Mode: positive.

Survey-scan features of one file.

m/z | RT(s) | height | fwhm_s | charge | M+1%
797.525 | 1047 | 9.0e2 | 3 | 1 | 44
793.579 | 1047 | 1.3e2 | 4 | - | -
771.473 | 1047 | 1.1e2 | 3 | 1 | 59
813.505 | 1047 | 9.6e1 | 3 | 1 | 47
338.347 | 1047 | 7.5e1 | 12 | - | -
568.576 | 1047 | 6.4e1 | 9 | 1 | 46
622.623 | 1048 | 8.7e1 | 5 | 1 | 65
652.662 | 1048 | 6.1e1 | 7 | - | -
554.570 | 1048 | 5.9e1 | 10 | - | -
595.592 | 1048 | 5.7e1 | 15 | - | -
648.638 | 1048 | 9.1e1 | 18 | 1 | 66
550.538 | 1048 | 6.9e1 | 10 | - | -
686.648 | 1049 | 5.4e1 | 3 | - | -
622.620 | 1049 | 9.7e1 | 4 | - | -
581.577 | 1049 | 6.9e1 | 12 | - | -
672.632 | 1049 | 6.0e1 | 14 | - | -
613.530 | 1049 | 5.8e1 | 4 | - | -
618.592 | 1050 | 8.5e1 | 16 | - | -
660.646 | 1050 | 6.8e1 | 4 | - | -
633.610 | 1050 | 6.7e1 | 4 | - | -
582.598 | 1050 | 6.9e1 | 14 | - | -
605.579 | 1050 | 6.6e1 | 15 | - | -
591.567 | 1050 | 5.8e1 | 5 | - | -
636.645 | 1051 | 9.6e1 | 9 | - | -
576.552 | 1051 | 6.7e1 | 8 | - | -
593.585 | 1051 | 5.6e1 | 11 | - | -
676.665 | 1052 | 7.2e1 | 6 | - | -
638.651 | 1052 | 6.9e1 | 13 | - | -
704.688 | 1052 | 5.6e1 | 14 | - | -
574.538 | 1052 | 5.5e1 | 16 | - | -
702.682 | 1052 | 5.5e1 | 5 | - | -
622.630 | 1052 | 8.0e1 | 8 | - | -
552.547 | 1052 | 7.7e1 | 11 | - | -
609.614 | 1052 | 6.5e1 | 3 | - | -
579.559 | 1053 | 6.3e1 | 9 | - | -
617.574 | 1053 | 6.2e1 | 17 | - | -
540.547 | 1053 | 6.2e1 | 9 | - | -
562.538 | 1053 | 5.5e1 | 11 | - | -
548.524 | 1053 | 5.4e1 | 5 | - | -
171.190 | 1055 | 1.9e2 | 3 | - | -
